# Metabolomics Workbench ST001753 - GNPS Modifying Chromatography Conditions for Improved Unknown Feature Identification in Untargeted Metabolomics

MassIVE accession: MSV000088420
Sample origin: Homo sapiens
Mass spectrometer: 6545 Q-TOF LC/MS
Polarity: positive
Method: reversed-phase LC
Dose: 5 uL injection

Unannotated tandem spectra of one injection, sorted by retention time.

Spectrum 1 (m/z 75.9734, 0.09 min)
41.0276;100.0
51.9830;33.2
50.0165;23.2
41.0573;3.1

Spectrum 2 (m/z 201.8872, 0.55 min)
84.9596;100.0
111.8916;32.2
87.9559;15.7
56.9651;10.6
113.9072;10.4
85.9615;10.0
157.8945;6.7
86.9619;6.2
88.9512;5.5
97.9218;4.4
40.9691;3.8
141.0022;2.9
129.9048;2.7
127.9384;2.6
140.9157;2.4

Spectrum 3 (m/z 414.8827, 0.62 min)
164.9198;100.0
278.8999;79.4
90.9769;22.6
279.9011;7.6
232.9009;7.6
301.0309;5.8
254.9002;2.9
80.9469;2.8
368.8778;2.5
346.8779;2.1

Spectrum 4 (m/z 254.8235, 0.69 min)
80.9488;100.0
186.9099;27.2
112.8966;23.6
126.9750;22.7
131.9985;2.3

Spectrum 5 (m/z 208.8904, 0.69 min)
40.9614;100.0
80.9477;54.5
120.0789;38.2
166.0863;29.4
82.9447;17.3

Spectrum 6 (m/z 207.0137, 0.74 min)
45.0343;100.0
177.0890;11.5

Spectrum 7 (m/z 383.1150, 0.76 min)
203.0506;100.0
292.9969;80.4
258.0275;72.0
337.0327;68.6
243.0010;47.1
164.9293;45.0
297.9627;44.6
336.9821;40.3
255.0294;40.1
186.0450;39.7
295.9857;36.7
303.0222;35.8
185.0155;33.8
185.0963;33.7
323.0199;33.3
114.8930;29.4
212.9442;28.6
234.0997;27.2
229.0051;27.0
280.9597;26.6
193.9867;26.4
179.0816;24.3
251.9986;20.8
208.0215;18.2
325.0186;18.1
302.0186;18.0
199.0121;17.0
238.9245;16.5
208.9491;14.5
212.0267;14.2
178.8996;13.7
263.0573;13.6
259.0415;10.7
216.0076;8.9
339.9706;8.3
226.9763;6.0

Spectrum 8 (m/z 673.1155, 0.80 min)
315.0779;100.0
673.1157;36.4
317.0824;14.7
380.9839;10.4
316.0822;8.2
381.0272;7.1
293.0911;5.7
331.0547;4.3
337.0677;4.1
247.0892;3.8
160.0575;3.1

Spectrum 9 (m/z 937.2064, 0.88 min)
645.1151;100.0
646.1210;11.7
353.0266;10.5
645.4647;2.1

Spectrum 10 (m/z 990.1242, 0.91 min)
698.0370;100.0
315.0779;14.7
990.1164;12.7
699.0375;9.7
293.0883;2.0

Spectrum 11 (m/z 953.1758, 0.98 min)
315.0783;100.0
661.0852;85.0
316.0854;28.6
660.0720;21.5
662.0765;21.1
293.0931;13.4
241.1182;8.6
278.1077;6.0
677.0864;5.0
317.0889;4.7
607.0945;3.4

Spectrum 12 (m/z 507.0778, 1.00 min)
345.9853;100.0
331.0423;87.6
389.9707;49.2
317.0557;48.8
390.9698;44.9
323.9670;44.8
273.9569;34.4
360.0374;31.1
332.0537;23.9
287.0517;22.3
374.9991;19.5
331.0148;19.3
346.9981;18.3
405.9317;18.2
146.0426;15.9
315.0643;12.9
352.0619;11.7
247.0913;8.9
376.9496;7.8
324.0818;6.4
368.0237;6.3
390.6721;5.8
243.0640;5.8
386.0411;5.1
269.0375;4.8
160.0547;3.8
488.0550;3.8
316.0650;3.4
324.1219;3.3
98.9206;3.3

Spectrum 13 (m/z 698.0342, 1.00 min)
315.0775;100.0
698.0322;65.6
654.0384;9.8
522.0631;8.6
506.0367;8.5
405.9481;8.3
610.0454;7.6
389.9656;6.3
507.0477;5.6
271.1434;4.9
412.9650;4.8
407.0060;4.7
611.0589;4.6
595.0139;4.2
655.0235;4.1
305.0178;2.8
337.0563;2.8
404.9985;2.8
406.1248;2.5

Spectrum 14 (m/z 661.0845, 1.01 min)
315.0790;100.0
316.0812;83.6
661.0775;43.2
369.0033;19.0
337.0577;13.7
574.0748;8.2
618.0854;7.8
556.0701;5.5
344.0166;5.1
516.9384;4.3
383.9548;4.2
318.0896;4.0
316.2983;3.0
441.1247;3.0
338.0501;2.9
470.0851;2.8
330.0540;2.6
317.0796;2.3
571.0815;2.0

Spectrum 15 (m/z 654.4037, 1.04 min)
654.3994;100.0
315.0778;38.6
310.1746;33.2
536.8967;20.3
478.9797;18.7
308.1172;18.6
389.9747;14.9
608.2147;9.8
465.8882;7.2
565.3873;6.5
533.9175;6.4
359.0430;6.1
505.0092;5.5
346.0056;4.2
340.1988;3.5
538.7197;3.1
463.0913;3.0
538.0342;2.7
410.6920;2.0
479.0434;1.8
346.0288;1.4
539.3416;1.4
551.0413;1.3
331.0461;1.0
479.0709;0.8

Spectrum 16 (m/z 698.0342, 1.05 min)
315.0787;100.0
698.0308;46.3
654.0320;19.2
405.9492;16.5
406.9418;14.6
294.0991;7.7
239.0739;6.8
389.9660;5.8
293.0924;5.3
450.9878;4.8
424.0398;4.8
331.0461;4.7
610.0525;4.2
655.0268;4.1
493.9384;3.6
551.0491;3.4
595.0179;3.0
406.1451;2.6
407.0039;2.5
586.9559;2.3
580.9850;2.1

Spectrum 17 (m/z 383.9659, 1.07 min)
339.9746;100.0
238.9249;59.9
208.9436;47.2
280.9576;41.1
126.0545;32.6
280.9281;31.7
220.9652;30.8
265.0159;29.1
267.9553;28.9
40.9616;25.0
295.9817;22.3
179.9739;21.6
340.9843;19.1
151.0934;12.1
296.9023;11.4
207.0083;10.9
263.8257;10.9
223.9455;10.7
302.0229;10.3
112.0981;8.0
126.0886;2.6

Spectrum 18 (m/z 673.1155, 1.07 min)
673.1102;100.0
315.0779;29.7
428.9821;21.6
480.9655;17.8
381.0223;15.7
380.9835;13.8
148.9656;13.7
619.7997;12.5
513.1016;10.9
364.9892;10.7
337.0612;9.7
327.1384;9.6
539.8915;8.4
526.9036;6.9
516.8384;6.8
236.9859;6.4
653.1011;6.0
496.9319;5.4
429.3526;5.1
293.0957;4.8
556.0162;4.5
280.0930;4.4
494.0957;4.1
582.9271;4.1
349.0132;4.1
481.9427;3.0
396.3784;2.7
331.0514;1.7
526.9349;1.6
481.3550;1.5
478.9469;1.5
365.0356;1.2
381.0894;0.6
619.8581;0.6

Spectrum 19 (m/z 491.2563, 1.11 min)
298.9952;100.0
299.0178;57.6
312.9962;41.6
187.1032;40.9
472.9305;36.4
386.9548;32.6
491.2506;27.1
326.0125;26.3
300.0240;23.4
118.1206;22.2
445.0255;20.8
316.1525;20.7
130.0482;15.7
474.0351;15.5
299.9936;14.2
244.8790;13.2
255.9928;12.0
455.0528;9.3
401.0734;8.6
317.0502;7.6
300.8413;6.1
299.0663;4.4
239.1272;4.0
387.0055;3.5
315.0662;2.8
53.0389;2.3

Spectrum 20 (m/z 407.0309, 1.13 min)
204.1225;100.0
195.0484;16.5
85.0286;15.5
302.0215;8.7
145.0480;6.7
242.9776;5.7
175.1214;5.4
246.9461;5.4
259.9951;5.0
211.0420;4.4
196.0503;3.9
198.0080;3.8
102.0544;3.6
265.0268;3.6
112.0955;3.5
364.0990;3.3
186.9893;3.1
203.9627;2.8
169.0823;2.6
289.9387;2.5
289.0179;2.2
212.0220;2.2
247.9483;2.2
282.9878;2.2
290.9370;2.1
371.9344;2.0
318.9775;2.0

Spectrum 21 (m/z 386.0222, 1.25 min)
386.0195;100.0
174.0362;77.8
120.9663;75.6
271.9831;73.8
282.9573;71.8
254.9622;69.6
214.9375;63.2
232.9475;57.8
339.9641;44.0
267.9440;42.2
299.9446;40.5
250.0045;35.7
164.9232;35.7
163.1410;35.4
270.9412;34.0
324.9818;33.4
208.0305;31.5
340.3303;30.5
255.9549;29.5
97.0618;28.7
341.9817;23.9
152.0558;23.0
136.9301;19.3
111.1150;19.0
242.8850;17.7
272.9691;16.8
279.8143;13.7
295.9624;13.0
194.9554;12.2
195.9180;9.9
210.0773;9.4
234.9935;9.4
274.2063;8.2
270.8990;7.9
232.9866;7.7
296.9745;7.7

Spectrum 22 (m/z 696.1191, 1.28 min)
399.0073;100.0
137.0430;76.6
348.0744;70.5
136.0638;66.2
349.0587;53.3
498.0181;41.9
463.9766;36.6
479.9702;34.0
483.9037;28.3
472.0853;27.7
406.9525;27.2
577.8239;25.5
484.8655;24.2
680.3331;23.2
167.9984;22.6
85.0741;22.2
465.9146;20.1
483.9778;20.0
438.9392;19.5
445.8921;15.9
484.9226;13.8
597.9442;13.7
555.0606;12.9
139.0455;12.0
504.9075;11.9
347.0170;11.5
528.9497;10.0
529.0456;9.9
516.9807;9.9
605.9552;9.8
528.0317;9.7
598.9630;9.0
213.0115;9.0
360.0255;7.2
270.9356;6.0
233.0674;4.9

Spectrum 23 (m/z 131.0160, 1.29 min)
85.0477;100.0
58.9951;80.2
44.9795;24.4
55.0178;17.0
85.0853;16.1
57.0516;15.8
56.0553;14.5
72.9370;12.5
53.0378;11.5
84.0432;10.3
42.0426;10.1
61.0106;9.4
57.9350;9.0
72.9861;8.8
67.9359;7.0
89.0065;6.6
72.0791;6.4
85.0104;6.0
69.9831;5.6
98.9618;5.5
88.9814;5.5
90.9012;5.1
70.9577;4.7
69.9380;4.2
57.9870;3.5
44.0494;3.1
56.9421;2.9
87.0102;2.4
41.0386;2.3
55.9731;2.0

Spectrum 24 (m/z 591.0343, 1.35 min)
404.9940;100.0
141.0367;79.3
494.9385;53.0
475.1783;35.1
105.0420;28.9
286.0855;28.2
422.9604;25.0
423.4476;24.9
342.9944;21.1
303.0341;14.4
303.0031;12.0
332.9875;11.2
379.9516;8.6
423.0037;7.7
444.9810;5.7
475.2253;3.0

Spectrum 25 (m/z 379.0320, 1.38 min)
361.0217;100.0
235.9988;11.9
362.0215;10.2
210.9805;7.5
343.9916;4.8
333.9979;4.5
314.9663;4.0
335.9973;3.8
231.9691;3.2
140.9524;2.6
293.0210;2.5

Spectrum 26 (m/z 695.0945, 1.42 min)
359.0279;100.0
399.0003;69.0
353.0078;40.9
507.0659;34.3
477.9877;27.9
551.7765;24.5
347.0065;23.5
429.0139;22.1
570.2856;14.6
596.9655;13.6
506.0417;11.6
565.9174;9.7
526.9987;9.7
527.6393;9.0
561.9113;5.5
420.9821;4.9
399.0697;3.7
359.3229;2.4

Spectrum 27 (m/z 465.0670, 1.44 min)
336.0229;100.0
167.9954;53.2
297.0403;43.9
331.9975;36.6
294.0203;35.7
269.0423;25.6
293.0338;25.4
317.0495;25.3
251.0339;23.9
370.8895;21.4
186.0075;18.0
262.0480;14.3
369.9186;14.1
245.0470;12.9
224.8799;12.8
140.0014;12.5
419.9435;12.2
358.9213;10.9
323.9915;8.4
290.0214;7.1
335.9715;6.2
375.0046;5.6
298.0361;4.8
308.0303;3.6
337.0393;3.4
337.0180;2.7
297.1062;2.7
297.8374;2.2

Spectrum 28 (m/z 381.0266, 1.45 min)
167.9934;100.0
301.9903;80.8
336.0217;68.2
251.9869;65.8
334.1523;65.2
335.0879;65.1
145.0266;57.7
253.0450;56.1
208.0562;50.7
308.9467;45.4
213.9990;42.8
337.9807;42.6
207.0063;42.2
224.9907;41.9
206.9757;41.0
199.9841;40.5
212.9992;37.0
345.1301;35.3
295.9807;27.8
192.0051;23.2
163.9787;22.4
361.0214;22.0
253.0010;21.7
168.9758;20.8
293.0222;18.9
225.0119;15.4
197.1027;14.9
140.0005;14.7
220.9400;9.2
123.1310;7.2
296.2736;5.7
334.2272;5.6
329.2203;4.5
168.0444;3.6
336.1014;3.2
214.0518;2.5

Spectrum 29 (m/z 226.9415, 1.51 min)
226.9412;100.0
190.9642;90.7
70.0302;39.6
84.0433;34.2
153.9764;26.8
108.9594;20.6
165.0098;20.2
136.0684;17.2
96.0435;17.1
179.0434;16.9
144.0234;16.7
209.0373;15.3
136.0378;14.2
111.0031;14.2
97.0300;11.5
85.0266;11.3
125.9646;11.2
137.0364;11.1
71.0481;10.5
136.9190;10.2
94.0400;10.1
97.9308;9.1
166.0455;8.5
125.9797;8.4
183.0241;7.6
143.0647;7.4
126.0118;7.3
123.0886;6.4
102.0511;4.7
56.9625;3.5
208.9716;2.8
154.0017;2.7

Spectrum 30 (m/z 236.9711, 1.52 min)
137.0459;100.0
192.9826;46.7
153.9769;45.6
68.9421;28.0
209.0134;26.5
190.9992;23.7
55.9333;23.5
117.0337;14.1
56.9421;13.6
167.0683;8.3
136.9260;6.2
79.9891;5.5
130.0837;5.3
209.0444;4.2
228.9345;3.0
190.9604;2.9
137.0866;2.8
137.1009;2.2

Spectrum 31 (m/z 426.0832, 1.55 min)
297.0400;100.0
167.9978;28.9
140.0018;16.9
178.9607;15.8
114.0666;15.7
354.9666;14.2
338.9262;14.0
313.0088;9.2
218.0040;8.9
301.3415;8.5
152.0288;8.2
214.0928;7.2
188.0885;6.8
291.9805;5.8
287.9962;5.4
247.0928;4.8
222.9993;4.4
322.0243;4.1
208.8535;3.8
186.0244;2.7
130.0441;2.6
379.9325;2.6

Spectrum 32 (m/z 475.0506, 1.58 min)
302.0183;100.0
339.1778;33.1
258.0263;31.0
312.9500;23.1
346.0057;22.3
312.9210;22.3
135.0041;20.9
165.9825;20.4
281.9731;18.3
97.0275;17.2
439.0573;15.4
169.0930;15.0
166.0560;13.9
243.0018;10.5
346.9954;9.7
386.9967;9.6
259.0331;8.8
439.8049;8.4
199.0715;6.7
385.9454;5.6
296.9673;3.7
431.6803;3.0

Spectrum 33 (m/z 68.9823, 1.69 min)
42.0347;100.0
65.9645;24.4
41.0392;23.2
40.9871;12.1

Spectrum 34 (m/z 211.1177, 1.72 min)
90.8959;100.0
81.0374;63.0
55.0476;42.5
104.9500;41.7
174.9528;33.2
122.0598;30.1
138.9538;29.2
121.9835;23.6
167.0827;18.6
122.9392;16.3
56.0443;15.3
181.0482;10.4
178.9868;7.6
110.0606;7.6
123.0407;7.1
95.0388;5.1
150.9693;4.8
165.1087;3.5
104.9861;3.0
55.0841;2.9
148.9597;2.9

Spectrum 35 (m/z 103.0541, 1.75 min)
77.0273;100.0
51.0133;15.8

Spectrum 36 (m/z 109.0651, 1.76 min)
94.0292;100.0
65.0279;44.9
91.0421;35.1
107.0358;16.9
79.0431;16.8
77.0271;12.9
81.0578;11.8
53.0289;9.4
66.0359;7.4
41.0292;6.8
55.0079;4.9
92.0370;3.7
80.0381;3.0
55.0180;3.0
93.0224;2.8
68.0245;2.5

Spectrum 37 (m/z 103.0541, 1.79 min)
77.0277;100.0
51.0137;12.8

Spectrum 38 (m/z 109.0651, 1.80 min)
94.0298;100.0
91.0424;42.8
65.0281;39.8
79.0431;28.8
81.0593;23.1
53.0294;14.2
107.0356;13.1
41.0295;9.1
81.0328;5.8
93.0214;5.3
80.9318;5.2
62.9732;5.0
82.0624;4.3
43.0094;3.6
81.0204;3.6
66.0363;2.8
68.0454;2.8
56.0389;2.7
92.0373;2.6
40.0223;2.6
67.0431;2.1
77.0286;2.0

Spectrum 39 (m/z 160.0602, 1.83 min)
56.0431;100.0
86.0521;59.2
60.0386;52.1
55.0482;46.4
42.0280;29.1
74.0531;23.3
101.0518;22.3
132.0556;18.8
100.0674;17.6
114.0456;16.0
88.0301;10.0
102.0475;6.9
45.0273;6.6
58.0227;6.4
44.0432;5.4
70.0583;4.6
72.9797;4.4
83.0420;4.0
96.9287;4.0
55.9278;3.9
118.0745;3.2
96.0260;3.0
54.0271;2.4
60.0716;2.3
101.9312;2.3
59.0414;2.0

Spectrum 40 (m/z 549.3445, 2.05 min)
418.2494;100.0
397.0560;24.2
176.0646;23.1
86.0963;10.2
492.1701;9.2
305.1643;6.6
525.1111;5.8
287.1487;5.6
417.9864;5.3
419.2565;5.0
417.9658;4.7
236.9657;4.7
418.0684;4.7
372.2376;3.6
418.8576;3.5
400.0053;3.4
132.0998;3.1
482.2169;3.0
485.9076;2.7
489.0414;2.4
309.1299;2.3
225.1584;2.0
269.1447;2.0
